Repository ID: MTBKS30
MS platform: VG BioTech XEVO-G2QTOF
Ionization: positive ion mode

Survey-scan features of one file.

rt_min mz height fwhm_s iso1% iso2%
2.83 169.085 1.3e2 7 - -
2.84 344.116 2.0e2 4 - -
2.84 152.107 1.8e2 3 - -
2.84 142.122 1.6e2 7 - -
2.84 327.105 2.0e2 3 - -
2.84 343.085 1.6e2 3 - -
2.84 344.105 1.5e2 2 - -
2.84 135.047 1.2e2 3 - -
2.85 341.085 3.8e2 3 - -
2.85 184.983 1.4e2 6 - -
2.85 127.077 1.3e2 2 - -
2.85 449.048 1.2e2 6 - -
2.85 130.047 1.5e2 1 - -
2.86 202.951 2.6e2 6 - -
2.86 135.044 2.0e2 4 - -
2.86 158.001 1.4e2 4 - -
2.86 204.086 1.2e2 3 - -
2.86 353.081 2.3e2 2 - -
2.86 141.091 1.5e2 6 - -
2.86 369.116 1.4e2 3 - -
2.86 309.098 1.2e2 4 - -
2.87 344.111 2.0e2 3 - -
2.87 153.090 1.5e2 6 - -
2.88 169.975 2.8e2 10 - -
2.89 354.095 1.4e2 4 - -
2.89 242.143 1.4e2 3 - -
2.89 611.170 1.2e2 4 - -
2.90 308.096 2.2e2 3 - -
2.90 445.140 1.9e2 4 - -
2.91 137.058 1.4e2 8 - -
2.94 517.135 3.9e2 4 - -
2.94 182.983 2.4e2 5 - -
2.94 776.245 1.9e2 6 - -
2.94 811.164 2.2e2 6 - -
2.94 406.087 1.8e2 4 - -
2.94 414.070 1.6e2 5 - -
2.94 611.151 1.5e2 7 - -
2.95 308.090 2.7e2 2 - -
2.95 356.229 1.9e2 3 - -
2.96 691.202 3.4e2 3 - -
2.96 707.180 1.8e2 3 - -
2.96 186.957 2.8e2 4 - -
2.97 128.952 2.1e2 5 - -
2.98 141.959 1.5e2 4 - -
2.98 518.136 1.5e2 8 - -
2.98 186.955 2.8e2 2 - -
2.98 113.962 1.3e2 3 - -
2.99 139.036 1.5e2 2 - -
2.99 165.088 1.5e2 4 - -
2.99 130.965 2.9e2 17 - -
2.99 127.074 1.7e2 9 - -
2.99 172.076 1.1e2 8 - -
3.00 180.102 3.3e2 4 - -
3.00 171.991 1.3e2 11 - -
3.01 353.090 1.6e2 3 - -
3.01 493.228 1.9e2 7 39 -
3.01 171.995 1.7e2 6 - -
3.02 130.156 2.6e2 7 - -
3.02 142.123 2.0e2 6 - -
3.02 202.954 1.9e2 9 - -
3.02 186.951 1.7e2 9 - -
3.03 130.160 3.9e2 6 - -
3.03 149.073 2.6e2 3 - -
3.03 393.055 2.4e2 3 - -
3.03 325.077 2.1e2 3 - -
3.03 515.114 1.6e2 5 - -
3.03 433.046 1.2e2 5 - -
3.03 138.056 1.2e2 4 - -
3.04 261.126 2.9e2 2 - -
3.04 377.053 2.0e2 6 - -
3.04 356.105 1.6e2 6 - -
3.04 287.058 1.5e2 4 - -
3.05 179.035 1.2e2 6 - -
3.06 398.081 1.8e2 6 - -
3.06 325.049 1.6e2 4 - -
3.06 461.236 1.3e2 8 - -
3.11 128.951 2.5e2 10 - -
3.11 181.085 1.5e2 6 - -
3.11 128.948 2.6e2 5 - -
3.11 450.207 2.1e2 2 - -
3.11 190.085 2.0e2 11 - -
3.12 219.150 3.6e2 5 - -
3.12 811.137 1.5e2 8 - -
3.12 145.027 1.3e2 3 - -
3.13 613.164 2.1e2 4 - -
3.14 450.103 2.7e2 4 - -
3.14 795.158 2.1e2 4 - -
3.14 110.024 1.7e2 6 - -
3.14 153.094 1.3e2 4 - -
3.16 595.181 3.3e2 5 - -
3.16 353.092 3.2e2 8 - -
3.17 472.251 1.8e2 6 - -
3.17 776.188 1.5e2 3 - -
3.17 761.226 1.5e2 5 - -
3.19 113.096 1.6e2 5 - -
3.19 515.120 1.1e2 6 - -
3.22 145.031 3.4e2 5 - -
3.22 517.143 2.1e2 5 - -
3.22 288.015 2.1e2 4 - -
3.22 127.071 1.1e2 9 - -
3.23 370.116 1.8e2 4 - -
3.24 368.110 3.9e2 4 - -
3.24 512.021 1.4e2 4 - -
3.24 130.049 1.2e2 3 - -
3.24 154.991 2.3e2 3 - -
3.24 709.217 2.1e2 4 - -
3.24 319.129 1.7e2 7 - -
3.24 450.218 1.6e2 6 - -
3.25 169.975 2.2e2 7 - -
3.25 325.073 1.6e2 3 - -
3.25 147.076 1.4e2 5 - -
3.26 179.065 1.6e2 2 - -
3.26 710.208 1.2e2 5 - -
3.27 295.101 2.2e2 2 - -
3.27 456.064 1.6e2 3 - -
3.27 443.131 1.2e2 2 - -
3.27 148.057 1.2e2 3 - -
3.27 456.076 2.5e2 2 - -
3.28 442.127 1.5e2 2 - -
3.28 130.965 3.2e2 11 - -
3.28 448.208 2.7e2 2 - -
3.28 757.195 2.5e2 3 - -
3.29 949.267 2.8e2 2 - -
3.29 517.135 2.1e2 5 - -
3.29 182.982 1.6e2 2 - -
3.29 325.137 2.2e2 3 - -
3.30 182.080 3.6e2 3 - -
3.30 127.075 2.9e2 7 - -
3.30 374.149 2.5e2 2 - -
3.30 140.071 1.9e2 1 - -
3.30 206.084 1.4e2 2 - -
3.30 170.079 1.1e2 2 - -
3.30 110.019 3.8e2 11 - -
3.30 293.114 2.9e2 2 - -
3.30 472.235 1.8e2 2 - -
3.30 397.078 1.3e2 2 - -
3.30 145.049 1.3e2 3 - -
3.30 436.170 1.2e2 2 - -
3.31 171.100 2.4e2 4 - -
3.31 423.184 1.4e2 2 - -
3.31 128.948 2.6e2 1 - -
3.31 223.988 1.6e2 5 - -
3.31 171.998 1.4e2 3 - -
3.31 340.082 1.3e2 2 - -
3.31 325.142 2.3e2 1 - -
3.31 302.127 2.0e2 1 - -
3.31 307.085 1.3e2 2 - -
3.32 147.045 2.6e2 3 - -
3.32 130.052 1.7e2 1 - -
3.32 293.117 3.1e2 1 - -
3.32 197.114 1.8e2 2 - -
3.32 157.049 3.1e2 4 - -
3.32 202.955 1.3e2 2 - -
3.33 225.078 3.5e2 1 - -
3.33 139.037 2.3e2 1 - -
3.33 148.059 1.5e2 6 - -
3.33 182.987 1.5e2 1 - -
3.33 169.976 3.1e2 1 - -
3.33 128.946 1.9e2 4 - -
3.33 111.042 1.2e2 5 - -
3.34 393.064 1.9e2 3 - -
3.34 485.013 1.9e2 3 - -
3.34 130.049 1.8e2 4 - -
3.34 157.044 1.7e2 3 - -
3.34 139.041 1.9e2 2 - -
3.34 128.142 1.2e2 2 - -
3.35 429.028 1.8e2 5 - -
3.35 141.089 1.4e2 3 - -
3.37 197.118 3.4e2 4 - -
3.37 175.149 2.8e2 3 - -
3.37 389.156 1.2e2 4 - -
3.37 169.978 2.8e2 6 - -
3.37 129.055 1.7e2 2 - -
3.37 142.124 1.6e2 2 - -
3.37 149.094 1.5e2 1 - -
3.37 127.112 1.1e2 2 - -
3.38 624.276 2.0e2 2 - -
3.38 434.282 1.7e2 2 - -
3.38 158.004 1.5e2 4 - -
3.38 179.107 1.4e2 2 - -
3.38 110.021 3.3e2 1 - -
3.38 479.234 1.5e2 3 - -
3.39 141.959 2.0e2 1 - -
3.39 355.101 1.9e2 4 - -
3.39 442.122 1.8e2 1 - -
3.39 167.142 1.6e2 3 - -
3.39 185.117 1.5e2 1 - -
3.39 171.100 2.5e2 4 - -
3.39 202.952 2.1e2 5 - -
3.39 199.987 1.3e2 3 - -
3.39 428.179 1.8e2 4 - -
3.39 307.093 1.7e2 1 - -
3.39 434.265 1.7e2 1 - -
3.39 171.990 1.5e2 6 - -
3.39 153.091 1.5e2 5 - -
3.39 181.049 1.5e2 7 - -
3.40 227.166 3.9e2 2 - -
3.40 171.106 1.8e2 2 - -
3.40 191.143 3.8e2 3 - -
3.40 173.132 2.7e2 3 - -
3.40 151.109 2.1e2 4 - -
3.40 371.205 1.9e2 2 - -
3.41 226.079 1.6e2 2 - -
3.41 404.159 2.0e2 2 - -
3.41 151.113 1.9e2 3 - -
3.41 627.154 1.8e2 2 - -
3.41 528.278 1.8e2 2 - -
3.41 113.965 1.3e2 3 - -
3.42 434.220 2.0e2 3 - -
3.42 432.180 1.8e2 2 - -
3.42 709.209 1.8e2 6 - -
3.42 432.188 2.2e2 2 - -
3.42 709.199 1.6e2 3 - -
3.43 186.955 3.4e2 4 - -
3.43 167.108 1.2e2 4 - -
3.43 169.085 1.2e2 6 - -
3.43 308.086 2.8e2 3 - -
3.43 181.047 1.9e2 2 - -
3.44 404.154 1.9e2 2 - -
3.44 405.161 1.9e2 1 - -
3.44 169.122 1.5e2 2 - -
3.44 188.960 1.4e2 2 - -
3.44 112.019 2.4e2 3 - -
3.44 202.951 1.5e2 3 - -
3.44 173.134 1.3e2 2 - -
3.44 165.054 1.2e2 2 - -
3.44 111.018 3.1e2 1 - -
3.44 128.951 3.1e2 3 - -
3.44 308.093 2.6e2 4 - -
3.44 195.067 2.0e2 1 - -
3.45 147.042 2.7e2 3 - -
3.45 175.146 2.6e2 5 - -
3.45 227.160 2.6e2 2 - -
3.45 406.106 1.6e2 1 - -
3.45 123.078 1.4e2 3 - -
3.45 110.521 1.2e2 2 - -
3.45 330.192 2.3e2 2 - -
3.45 183.101 2.2e2 1 - -
3.46 355.101 1.8e2 2 - -
3.46 98.984 1.5e2 1 - -
3.46 102.033 1.5e2 2 - -
3.46 758.223 1.2e2 2 - -
3.46 325.070 3.5e2 1 - -
3.46 190.089 3.3e2 2 - -
3.46 169.976 3.4e2 3 - -
3.46 330.186 1.7e2 2 - -
3.46 949.249 1.5e2 2 - -
3.47 283.056 2.2e2 1 - -
3.47 135.116 2.0e2 2 - -
3.47 440.117 1.2e2 1 - -
3.47 421.146 2.0e2 3 - -
3.47 154.990 1.8e2 7 - -
3.47 388.208 1.5e2 2 - -
3.47 400.219 1.3e2 2 - -
3.48 225.146 3.7e2 2 - -
3.48 161.133 2.2e2 4 - -
3.48 283.062 1.7e2 4 - -
3.48 95.085 1.6e2 1 - -
3.48 113.963 1.5e2 6 - -
3.48 189.128 3.8e2 4 - -
3.48 225.150 2.7e2 4 - -
3.48 202.948 1.5e2 2 - -
3.48 183.098 1.9e2 1 - -
3.49 209.150 2.6e2 2 - -
3.49 325.065 1.2e2 2 - -
3.49 517.141 2.0e2 7 - -
3.49 432.269 1.5e2 2 - -
3.49 125.095 1.3e2 2 - -
3.49 859.251 1.1e2 3 - -
3.50 128.950 3.2e2 13 - -
3.50 149.096 2.6e2 4 - -
3.50 186.960 1.8e2 5 - -
3.50 199.132 1.5e2 4 - -
3.50 757.226 1.2e2 4 - -
3.51 271.040 1.2e2 3 - -
3.51 137.096 2.8e2 4 - -
3.51 202.952 1.7e2 6 - -
3.52 151.113 1.6e2 3 - -
3.54 112.017 1.6e2 8 - -
3.55 158.001 1.7e2 8 - -
3.55 179.069 3.6e2 4 - -
3.55 209.155 1.5e2 1 - -
3.56 169.974 2.6e2 3 - -
3.56 148.059 1.6e2 2 - -
3.56 919.250 2.9e2 5 37 -
3.56 355.111 2.1e2 2 - -
3.56 171.996 1.3e2 2 - -
3.57 421.152 3.7e2 2 34 -
3.57 153.054 1.7e2 4 - -
3.58 436.097 1.1e2 2 - -
3.58 186.957 2.5e2 7 - -
3.58 182.986 2.5e2 8 - -
3.58 400.224 1.6e2 2 - -
3.58 130.049 1.4e2 5 - -
3.58 434.216 3.5e2 2 - -
3.58 464.183 2.3e2 2 - -
3.58 186.952 2.2e2 5 - -
3.58 169.980 1.6e2 2 - -
3.59 110.017 1.6e2 1 - -
3.59 486.111 1.9e2 2 - -
3.59 177.051 1.8e2 2 - -
3.59 171.147 1.4e2 3 - -
3.59 492.203 1.2e2 1 - -
3.60 142.121 1.7e2 3 - -
3.60 183.103 1.4e2 3 - -
3.60 485.099 3.1e2 2 - -
3.60 189.126 1.6e2 2 - -
3.60 421.151 1.6e2 1 - -
3.61 141.053 2.0e2 3 - -
3.61 127.073 1.2e2 2 - -
3.62 319.037 1.9e2 3 - -
3.62 147.930 1.3e2 4 - -
3.62 511.102 1.4e2 1 - -
3.62 184.985 1.3e2 2 - -
3.63 148.057 1.5e2 3 - -
3.63 199.989 1.4e2 8 - -
3.63 169.083 1.3e2 3 - -
3.63 158.002 1.4e2 2 - -
3.63 148.061 1.2e2 3 - -
3.64 167.105 1.5e2 3 - -
3.64 154.990 2.5e2 3 - -
3.64 356.199 2.2e2 3 - -
3.64 325.081 1.5e2 3 - -
3.64 141.961 1.4e2 1 - -
3.64 297.074 1.3e2 2 - -
3.64 517.137 3.9e2 4 - -
3.64 356.193 3.3e2 3 - -
3.64 308.088 1.7e2 2 - -
3.65 325.069 3.1e2 2 - -
3.65 443.294 2.8e2 2 - -
3.65 195.064 1.3e2 2 - -
3.66 127.072 1.4e2 2 - -
3.66 443.301 3.5e2 2 - -
3.66 117.091 2.4e2 2 - -
3.66 378.124 2.1e2 3 - -
3.66 169.978 2.8e2 11 - -
3.66 535.146 2.5e2 3 - -
3.66 158.004 1.6e2 1 - -
3.66 533.132 1.5e2 2 - -
3.66 171.143 1.3e2 1 - -
3.66 325.063 1.2e2 1 - -
3.67 333.192 2.9e2 2 - -
3.67 113.964 1.6e2 4 - -
3.67 130.046 1.2e2 2 - -
3.67 373.070 3.5e2 2 - -
3.67 141.955 1.5e2 2 - -
3.67 102.035 1.7e2 1 - -
3.68 205.052 2.3e2 3 - -
3.68 333.197 2.3e2 1 - -
3.68 391.079 2.0e2 3 - -
3.68 171.992 1.9e2 1 - -
3.68 158.000 1.6e2 2 - -
3.68 89.505 1.4e2 4 - -
3.68 478.225 1.4e2 1 - -
3.68 141.958 1.4e2 1 - -
3.68 261.016 2.5e2 1 - -
3.68 477.220 2.3e2 1 - -
3.68 202.950 1.9e2 2 - -
3.68 293.098 1.5e2 2 - -
3.68 112.015 1.4e2 3 - -
3.68 130.050 1.4e2 3 - -
3.68 171.020 1.3e2 2 - -
3.69 308.095 2.5e2 3 - -
3.69 373.081 1.9e2 2 - -
3.69 375.062 1.6e2 3 - -
3.69 330.196 1.5e2 2 - -
3.69 477.307 1.3e2 3 - -
3.69 171.996 1.6e2 7 - -
3.69 172.096 2.4e2 3 - -
3.69 181.052 1.3e2 4 - -
3.69 199.987 1.2e2 4 - -
3.69 163.112 1.2e2 3 - -
3.72 216.127 2.1e2 4 - -
3.72 144.084 1.2e2 5 - -
3.72 293.104 3.9e2 5 - -
3.72 219.144 2.8e2 3 - -
3.72 209.154 2.1e2 3 - -
3.72 202.946 1.9e2 2 - -
3.72 129.091 1.5e2 3 - -
3.72 149.929 1.4e2 3 - -
3.72 295.099 1.3e2 3 - -
3.72 330.188 1.2e2 3 - -
3.73 191.143 2.7e2 3 - -
3.73 843.251 1.6e2 3 - -
3.73 293.099 3.3e2 4 - -
3.73 235.186 1.9e2 3 - -
3.73 207.102 1.3e2 3 - -
3.74 641.164 2.0e2 2 - -
3.74 181.121 1.3e2 5 - -
3.74 169.973 2.5e2 2 - -
3.74 235.176 1.6e2 2 - -
3.75 209.149 1.9e2 1 - -
3.75 757.439 1.4e2 2 - -
3.76 147.045 1.4e2 3 - -
3.76 474.259 1.2e2 1 - -
3.77 207.136 2.0e2 3 - -
3.77 195.099 1.2e2 1 - -
3.77 935.253 2.2e2 2 - -
3.77 295.107 1.7e2 3 - -
3.78 154.987 1.4e2 6 - -
